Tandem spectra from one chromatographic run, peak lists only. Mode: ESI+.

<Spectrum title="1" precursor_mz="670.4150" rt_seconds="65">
<peak_mz>116.030 185.135 213.061 213.098 213.134 229.130 230.090 231.092 244.107 326.156 441.229 442.258</peak_mz>
<intensity>4 4 4 4 3 6 100 11 19 3 4 5</intensity>
</Spectrum>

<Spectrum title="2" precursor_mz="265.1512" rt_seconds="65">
<peak_mz>70.013 83.997 84.033 86.049 110.028 129.064 130.048 130.066 147.078 156.043 157.100 187.079 212.116 224.151 226.133 230.127 244.144 245.147</peak_mz>
<intensity>37 6 24 50 17 100 16 6 25 5 27 35 6 7 7 17 55 6</intensity>
</Spectrum>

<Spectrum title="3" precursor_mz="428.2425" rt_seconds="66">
<peak_mz>70.013 83.996 86.049 110.028 116.029 129.064 130.011 147.041 157.100 227.079 229.131 244.107 245.110</peak_mz>
<intensity>13 3 14 9 11 3 16 59 16 12 18 100 12</intensity>
</Spectrum>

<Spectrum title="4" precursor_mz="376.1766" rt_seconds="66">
<peak_mz>70.013 110.029 116.030 119.009 125.032 136.038 137.042 153.068 181.067 229.131 233.105 234.108 239.115 261.103 279.116 294.166 312.176 313.179</peak_mz>
<intensity>41 6 42 4 7 100 10 11 9 21 93 14 21 7 19 4 31 5</intensity>
</Spectrum>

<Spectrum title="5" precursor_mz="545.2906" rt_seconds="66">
<peak_mz>70.013 116.029 119.041 153.069 171.080 195.049 199.080 202.092 213.061 215.114 216.116 229.131 230.090 231.094 298.159 316.171 331.148 527.280</peak_mz>
<intensity>6 14 21 5 5 12 8 10 7 100 16 22 73 9 6 23 21 5</intensity>
</Spectrum>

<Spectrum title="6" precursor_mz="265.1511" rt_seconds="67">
<peak_mz>70.013 84.033 86.049 98.015 110.028 129.064 130.048 130.066 147.078 156.043 157.100 187.078 212.112 224.152 226.130 230.126 244.143 245.146</peak_mz>
<intensity>36 37 64 8 20 100 18 9 30 7 31 27 11 6 9 18 68 7</intensity>
</Spectrum>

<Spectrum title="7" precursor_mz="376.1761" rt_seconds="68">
<peak_mz>70.013 110.029 116.029 119.008 121.024 125.031 136.038 137.042 153.068 181.067 229.131 233.105 234.108 239.116 261.103 279.115 294.163 312.176</peak_mz>
<intensity>44 4 42 4 3 6 100 11 9 5 14 89 11 11 8 16 5 18</intensity>
</Spectrum>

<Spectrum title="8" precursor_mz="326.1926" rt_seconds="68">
<peak_mz>70.013 86.048 98.016 110.028 112.044 116.030 183.095 183.120 195.050 200.124 211.118 213.063 213.098 214.101 229.131 255.087 272.116 273.119</peak_mz>
<intensity>33 10 6 5 6 29 5 9 4 12 4 7 100 11 4 5 47 7</intensity>
</Spectrum>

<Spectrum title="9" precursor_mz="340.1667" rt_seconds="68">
<peak_mz>70.013 86.049 110.029 130.011 147.041 155.059 186.058 227.079 244.107 248.092 249.077 266.105 267.107 288.092 305.119 306.108 323.131 324.134</peak_mz>
<intensity>27 12 100 22 38 64 15 29 40 13 31 93 12 35 55 12 94 14</intensity>
</Spectrum>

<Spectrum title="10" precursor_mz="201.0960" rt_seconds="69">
<peak_mz>59.989 71.994 84.032 84.990 86.049 98.930 99.010 110.027 114.048 116.945 126.052 127.049 128.066 130.027 134.959 146.024 152.973 155.047</peak_mz>
<intensity>5 5 10 6 44 100 17 5 8 70 7 9 11 5 42 5 17 13</intensity>
</Spectrum>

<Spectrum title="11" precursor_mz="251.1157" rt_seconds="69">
<peak_mz>70.013 83.010 84.032 86.049 95.015 110.028 111.034 116.031 120.042 125.029 129.065 136.024 138.015 154.048 176.086 178.102 195.085 217.081</peak_mz>
<intensity>43 13 31 15 15 100 10 10 14 15 20 85 67 25 11 22 30 10</intensity>
</Spectrum>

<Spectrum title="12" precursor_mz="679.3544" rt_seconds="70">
<peak_mz>110.029 147.041 155.059 186.059 244.107 245.110 249.076 266.105 267.108 299.154 305.119 323.131 324.133 408.225 409.230 436.223 437.225 679.354</peak_mz>
<intensity>29 5 25 6 56 8 13 61 11 9 12 40 8 44 11 96 24 100</intensity>
</Spectrum>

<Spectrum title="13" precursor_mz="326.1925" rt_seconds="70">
<peak_mz>70.013 86.049 98.015 110.028 116.029 129.065 183.120 190.045 200.123 211.118 213.062 213.097 214.101 272.116</peak_mz>
<intensity>27 11 4 5 29 4 7 3 5 4 3 100 10 21</intensity>
</Spectrum>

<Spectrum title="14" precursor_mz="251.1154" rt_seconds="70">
<peak_mz>70.013 83.011 84.032 92.998 110.028 116.030 120.040 129.062 136.025 138.016 148.939 150.932 154.049 167.086 178.103 195.085 235.094 251.115</peak_mz>
<intensity>18 11 50 10 100 13 9 25 49 36 8 9 15 10 24 22 7 20</intensity>
</Spectrum>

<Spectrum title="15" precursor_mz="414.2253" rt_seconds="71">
<peak_mz>70.013 86.049 129.064 130.011 143.082 147.041 148.044 157.100 227.079 244.107 245.110</peak_mz>
<intensity>15 9 4 18 19 56 4 5 13 100 12</intensity>
</Spectrum>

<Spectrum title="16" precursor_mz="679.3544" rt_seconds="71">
<peak_mz>110.028 155.059 186.058 244.107 245.109 249.077 266.105 267.107 271.157 299.154 305.120 323.131 324.134 408.226 409.228 436.222 437.225 679.354</peak_mz>
<intensity>26 25 8 52 7 15 60 10 5 10 12 39 7 42 9 92 22 100</intensity>
</Spectrum>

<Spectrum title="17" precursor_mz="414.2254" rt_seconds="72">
<peak_mz>70.013 86.049 130.011 143.082 147.041 148.045 157.099 227.079 244.107 245.110</peak_mz>
<intensity>12 7 18 19 63 5 3 12 100 10</intensity>
</Spectrum>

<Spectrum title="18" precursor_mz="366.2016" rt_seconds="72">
<peak_mz>86.049 110.029 111.032 116.030 138.030 178.103 179.107 206.102 223.131 224.134 229.130 251.129 252.132 292.032</peak_mz>
<intensity>4 100 7 8 9 59 6 7 77 9 7 26 3 4</intensity>
</Spectrum>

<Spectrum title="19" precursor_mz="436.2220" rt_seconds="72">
<peak_mz>70.013 86.048 110.029 116.029 147.043 155.059 211.079 213.097 229.132 244.106 249.077 266.106 288.091 305.119 308.143 323.131 391.187 408.225</peak_mz>
<intensity>20 23 100 34 20 36 22 48 23 33 24 42 23 28 41 41 33 27</intensity>
</Spectrum>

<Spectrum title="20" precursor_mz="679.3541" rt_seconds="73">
<peak_mz>110.029 147.041 155.059 186.058 244.107 245.110 249.077 266.105 267.107 299.155 305.120 323.132 324.134 408.227 409.230 436.223 437.226 679.355</peak_mz>
<intensity>30 5 27 7 54 7 17 64 9 9 12 42 7 43 10 93 23 100</intensity>
</Spectrum>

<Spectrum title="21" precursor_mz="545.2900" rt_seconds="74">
<peak_mz>74.009 116.029 119.041 171.082 195.048 199.080 202.092 212.077 213.062 215.114 216.117 229.131 230.090 231.093 298.159 316.171 331.147 527.280</peak_mz>
<intensity>5 6 25 7 12 6 10 4 10 100 13 9 74 8 7 23 20 5</intensity>
</Spectrum>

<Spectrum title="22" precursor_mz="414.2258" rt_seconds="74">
<peak_mz>70.013 86.049 130.012 143.082 147.041 148.044 227.079 244.107 245.110</peak_mz>
<intensity>14 10 17 20 58 4 11 100 12</intensity>
</Spectrum>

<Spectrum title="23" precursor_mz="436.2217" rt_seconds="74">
<peak_mz>70.013 86.048 110.029 116.030 129.063 147.042 155.057 211.081 213.097 227.080 229.130 244.109 249.076 266.106 288.091 305.117 308.143 391.186</peak_mz>
<intensity>21 28 100 55 24 21 40 28 66 27 24 31 33 32 22 30 69 57</intensity>
</Spectrum>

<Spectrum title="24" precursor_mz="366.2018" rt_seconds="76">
<peak_mz>95.016 110.029 111.032 116.030 138.030 178.103 179.108 206.102 223.131 224.134 229.131 251.129 252.132</peak_mz>
<intensity>5 100 6 7 7 56 5 7 72 8 7 23 3</intensity>
</Spectrum>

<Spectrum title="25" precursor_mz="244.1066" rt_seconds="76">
<peak_mz>70.012 83.996 84.032 85.000 86.049 87.051 101.028 110.029 125.032 129.028 129.063 141.066 152.073 169.102 181.067 197.101 198.104 235.096</peak_mz>
<intensity>11 100 17 6 84 7 6 26 16 28 7 7 8 15 24 72 11 5</intensity>
</Spectrum>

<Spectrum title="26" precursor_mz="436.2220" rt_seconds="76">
<peak_mz>70.013 86.048 110.029 116.029 155.061 169.103 211.079 213.096 227.082 229.131 244.105 249.076 266.103 308.142 323.133 391.186 392.188 419.181</peak_mz>
<intensity>19 23 76 33 28 21 28 57 18 24 27 30 24 100 29 56 23 18</intensity>
</Spectrum>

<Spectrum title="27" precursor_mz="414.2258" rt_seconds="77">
<peak_mz>70.013 86.048 130.011 143.082 147.041 148.044 227.078 244.107 245.110</peak_mz>
<intensity>14 8 18 21 63 5 11 100 13</intensity>
</Spectrum>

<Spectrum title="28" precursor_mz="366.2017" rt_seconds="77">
<peak_mz>86.049 95.015 110.029 111.032 116.030 138.029 178.103 179.107 206.102 223.131 224.133 229.131 251.129 252.132</peak_mz>
<intensity>4 4 100 6 5 9 64 8 8 79 9 5 28 4</intensity>
</Spectrum>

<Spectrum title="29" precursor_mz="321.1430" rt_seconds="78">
<peak_mz>70.013 84.032 104.010 110.029 116.029 129.064 139.086 155.059 156.042 184.079 195.085 203.090 226.105 240.109 248.130 266.141 272.119 313.168</peak_mz>
<intensity>9 14 8 100 30 20 5 8 9 6 5 5 7 6 9 18 10 5</intensity>
</Spectrum>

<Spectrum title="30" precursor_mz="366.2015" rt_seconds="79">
<peak_mz>86.048 95.015 110.029 111.032 116.029 138.029 178.103 179.106 206.102 223.131 224.134 229.131 251.128 252.130</peak_mz>
<intensity>4 3 100 5 6 8 63 6 8 80 8 6 25 3</intensity>
</Spectrum>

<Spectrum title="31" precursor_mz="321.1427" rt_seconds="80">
<peak_mz>70.013 83.998 84.032 110.029 111.032 116.029 129.063 155.058 156.044 195.085 225.097 226.104 231.097 240.110 248.129 266.141 272.117 313.170</peak_mz>
<intensity>11 5 16 100 7 34 22 11 13 8 5 13 5 8 5 18 14 8</intensity>
</Spectrum>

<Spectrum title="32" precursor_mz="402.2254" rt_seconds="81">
<peak_mz>72.029 86.049 87.008 110.029 129.063 130.067 133.023 134.027 143.082 157.064 171.081 172.085 215.077 232.106 270.161 289.133 298.090 316.102</peak_mz>
<intensity>18 36 5 4 52 4 100 6 15 16 52 5 9 11 4 7 8 12</intensity>
</Spectrum>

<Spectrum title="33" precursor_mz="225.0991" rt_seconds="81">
<peak_mz>70.013 83.996 84.993 86.048 95.014 102.923 110.029 113.065 116.029 129.062 134.060 140.981 141.064 162.987 169.106 179.087 181.007 197.102</peak_mz>
<intensity>46 58 5 76 9 7 19 12 100 6 7 4 14 4 8 10 5 15</intensity>
</Spectrum>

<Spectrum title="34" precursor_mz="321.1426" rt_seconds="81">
<peak_mz>70.013 83.996 84.032 86.048 110.029 111.032 116.030 129.064 155.059 156.042 195.084 226.105 231.102 240.109 248.130 266.142 272.116 313.175</peak_mz>
<intensity>9 11 16 7 100 10 38 32 8 12 9 9 8 8 13 17 14 10</intensity>
</Spectrum>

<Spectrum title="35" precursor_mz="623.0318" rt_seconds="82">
<peak_mz>213.097 289.925 331.938 351.947 353.942 393.961 413.968 415.964 455.980 457.975 475.986 477.983 478.982 540.003 541.007 558.014 623.032</peak_mz>
<intensity>4 4 8 6 5 18 13 11 14 5 17 30 4 86 8 30 100</intensity>
</Spectrum>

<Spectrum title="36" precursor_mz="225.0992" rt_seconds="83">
<peak_mz>70.013 83.996 84.033 86.048 97.019 102.923 110.029 113.067 116.030 119.965 134.060 140.977 141.065 152.073 169.104 179.089 180.999 197.102</peak_mz>
<intensity>58 79 8 100 8 11 45 13 96 7 12 9 16 9 10 8 8 19</intensity>
</Spectrum>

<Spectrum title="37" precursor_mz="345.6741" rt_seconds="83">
<peak_mz>70.013 84.032 86.049 87.992 110.028 129.064 134.007 167.085 173.098 185.099 197.136 201.096 214.166 231.037 249.050 259.082 304.108 343.221</peak_mz>
<intensity>15 66 31 38 31 100 57 14 51 14 39 14 19 14 25 15 42 26</intensity>
</Spectrum>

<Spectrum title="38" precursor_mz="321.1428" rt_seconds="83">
<peak_mz>70.013 83.997 84.033 86.048 110.029 116.030 129.064 155.060 156.042 226.105 231.102 240.109 248.127 249.115 266.142 272.116 296.144 313.172</peak_mz>
<intensity>14 6 15 7 100 48 26 9 11 7 6 7 13 6 21 14 6 7</intensity>
</Spectrum>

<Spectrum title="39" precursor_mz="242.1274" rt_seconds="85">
<peak_mz>83.996 84.032 85.000 86.049 98.931 110.029 113.066 116.944 129.028 137.034 141.031 141.065 152.072 153.068 169.102 181.069 197.101 225.098</peak_mz>
<intensity>100 9 6 96 18 20 10 14 12 7 6 18 12 6 21 11 90 12</intensity>
</Spectrum>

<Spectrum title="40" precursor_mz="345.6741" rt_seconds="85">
<peak_mz>84.033 86.049 87.992 110.029 129.064 134.007 155.085 173.097 185.026 185.099 197.137 200.113 214.165 242.164 249.050 262.118 304.107 343.219</peak_mz>
<intensity>81 25 42 29 100 73 20 47 17 21 47 21 29 16 22 16 24 32</intensity>
</Spectrum>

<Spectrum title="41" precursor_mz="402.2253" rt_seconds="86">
<peak_mz>72.029 86.049 87.008 129.064 130.068 133.023 134.026 143.082 157.064 171.081 172.085 215.078 232.105 270.162 289.134 316.103</peak_mz>
<intensity>24 42 6 54 3 100 5 17 15 48 5 7 13 5 5 3</intensity>
</Spectrum>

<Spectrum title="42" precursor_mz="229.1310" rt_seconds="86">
<peak_mz>70.013 84.032 86.049 116.029 117.033 129.063</peak_mz>
<intensity>31 7 39 100 5 6</intensity>
</Spectrum>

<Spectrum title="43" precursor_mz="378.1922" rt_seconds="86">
<peak_mz>70.013 72.029 116.030 122.031 136.038 137.042 233.105 235.122 279.116 312.177</peak_mz>
<intensity>4 4 26 4 100 8 3 14 5 3</intensity>
</Spectrum>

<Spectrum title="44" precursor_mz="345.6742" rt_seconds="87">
<peak_mz>70.013 84.032 86.049 87.992 110.029 129.064 134.007 155.048 155.084 173.097 185.100 197.136 200.112 214.166 247.090 262.121 304.108 343.220</peak_mz>
<intensity>22 73 60 43 49 100 64 28 32 74 25 49 37 22 27 24 26 27</intensity>
</Spectrum>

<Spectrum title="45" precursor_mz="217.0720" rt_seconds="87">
<peak_mz>98.931 110.028 116.945 130.027 132.920 134.959 142.917 143.036 144.045 145.049 150.934 152.971 168.948</peak_mz>
<intensity>21 5 11 5 16 7 5 9 100 10 22 4 3</intensity>
</Spectrum>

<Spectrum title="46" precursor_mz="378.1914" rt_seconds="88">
<peak_mz>70.013 72.029 116.029 136.038 137.041 235.121 279.114</peak_mz>
<intensity>4 6 25 100 9 14 5</intensity>
</Spectrum>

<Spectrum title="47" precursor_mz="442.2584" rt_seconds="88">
<peak_mz>70.013 86.049 116.030 147.041 169.102 173.098 183.120 185.137 197.101 200.113 211.118 213.061 213.097 227.078 230.090 231.076 244.107 329.168</peak_mz>
<intensity>38 28 18 58 72 31 16 15 35 17 20 16 46 13 61 15 100 28</intensity>
</Spectrum>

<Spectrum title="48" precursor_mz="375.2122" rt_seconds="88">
<peak_mz>70.013 72.029 86.049 116.030 119.008 129.064 136.038 137.042 171.081 233.105 235.122 279.114</peak_mz>
<intensity>5 7 4 24 4 7 100 4 4 3 13 4</intensity>
</Spectrum>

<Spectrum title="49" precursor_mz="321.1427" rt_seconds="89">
<peak_mz>70.013 72.029 84.032 110.029 116.029 120.040 121.044 129.063 155.059 156.043 219.124 223.083 226.104 240.110 248.130 266.142 272.117 313.169</peak_mz>
<intensity>8 8 7 57 19 100 10 13 5 5 16 19 7 5 5 12 11 5</intensity>
</Spectrum>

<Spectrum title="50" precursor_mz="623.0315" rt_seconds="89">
<peak_mz>116.029 235.121 289.925 331.939 351.947 353.943 373.953 393.960 413.968 415.964 455.981 457.978 475.987 477.982 540.003 541.005 558.014 623.032</peak_mz>
<intensity>4 6 4 9 6 4 4 14 11 13 14 5 17 28 73 7 28 100</intensity>
</Spectrum>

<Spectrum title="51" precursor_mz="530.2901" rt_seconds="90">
<peak_mz>72.029 86.049 129.064 130.011 133.023 147.042 157.064 171.082 185.027 202.055 226.058 227.042 244.071 261.099 270.161 271.120 384.214 530.290</peak_mz>
<intensity>19 20 27 16 16 45 25 56 20 30 23 41 79 100 23 19 18 19</intensity>
</Spectrum>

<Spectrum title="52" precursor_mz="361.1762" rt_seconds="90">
<peak_mz>70.013 83.996 84.032 86.049 110.029 116.029 129.064 166.029 181.073 199.081 209.075 223.131 226.097 234.101 240.110 251.130 289.143 322.173</peak_mz>
<intensity>14 10 18 12 100 25 59 25 18 9 21 14 9 16 12 35 9 13</intensity>
</Spectrum>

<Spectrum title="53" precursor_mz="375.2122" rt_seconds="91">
<peak_mz>72.029 116.029 119.009 136.038 137.042 235.121 279.115</peak_mz>
<intensity>5 22 3 100 4 13 5</intensity>
</Spectrum>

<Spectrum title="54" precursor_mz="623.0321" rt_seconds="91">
<peak_mz>116.030 136.038 235.121 289.926 331.940 351.946 353.941 393.960 413.967 415.964 455.979 457.977 475.988 477.984 540.003 541.006 558.015 623.032</peak_mz>
<intensity>8 6 9 5 9 6 5 15 12 12 16 5 17 33 84 11 32 100</intensity>
</Spectrum>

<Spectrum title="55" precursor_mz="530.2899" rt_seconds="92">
<peak_mz>86.048 129.064 130.012 133.023 147.041 157.063 171.081 185.026 202.056 214.093 226.058 227.041 244.070 261.099 270.162 271.119 384.213 530.290</peak_mz>
<intensity>19 32 23 20 62 29 58 31 36 18 22 44 88 100 23 20 17 18</intensity>
</Spectrum>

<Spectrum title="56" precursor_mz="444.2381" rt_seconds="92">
<peak_mz>70.013 86.048 110.028 130.011 147.041 148.045 169.102 173.097 183.120 197.101 211.118 227.079 230.090 231.075 232.105 244.107 245.109 329.167</peak_mz>
<intensity>15 12 3 12 53 3 17 25 4 8 5 14 9 6 4 100 12 8</intensity>
</Spectrum>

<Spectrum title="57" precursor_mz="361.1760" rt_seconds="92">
<peak_mz>70.013 83.997 84.032 86.048 110.028 116.030 129.063 156.044 166.028 176.087 181.076 199.080 209.073 223.131 234.102 235.096 251.129 337.141</peak_mz>
<intensity>22 15 28 16 100 46 89 12 30 16 12 13 24 18 18 12 39 15</intensity>
</Spectrum>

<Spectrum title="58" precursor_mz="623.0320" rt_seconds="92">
<peak_mz>116.029 136.039 235.120 263.120 289.925 331.939 351.947 393.960 413.967 415.963 455.980 457.976 475.986 477.983 540.003 541.007 558.013 623.031</peak_mz>
<intensity>7 5 9 7 5 8 6 15 10 11 14 5 18 33 87 9 33 100</intensity>
</Spectrum>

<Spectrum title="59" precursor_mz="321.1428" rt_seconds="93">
<peak_mz>70.013 84.032 86.049 102.011 110.029 116.029 120.041 129.064 155.057 156.044 219.122 223.084 226.103 240.106 248.129 266.142 272.117 313.171</peak_mz>
<intensity>14 15 10 6 100 38 31 22 7 11 6 5 6 7 9 16 15 7</intensity>
</Spectrum>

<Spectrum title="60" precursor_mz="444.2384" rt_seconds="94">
<peak_mz>70.013 86.048 130.011 147.041 148.044 169.102 173.097 197.101 211.118 227.079 230.089 231.076 244.107 245.110 329.167</peak_mz>
<intensity>14 8 15 51 3 15 25 8 5 14 9 4 100 15 6</intensity>
</Spectrum>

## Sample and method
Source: Xenorhabdus hominickii
Acquired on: impact HD
Sample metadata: medium: DSMZ medium 535; extract: methanol; setting: growth temperature 30 C; strain: DSM 17903
Study: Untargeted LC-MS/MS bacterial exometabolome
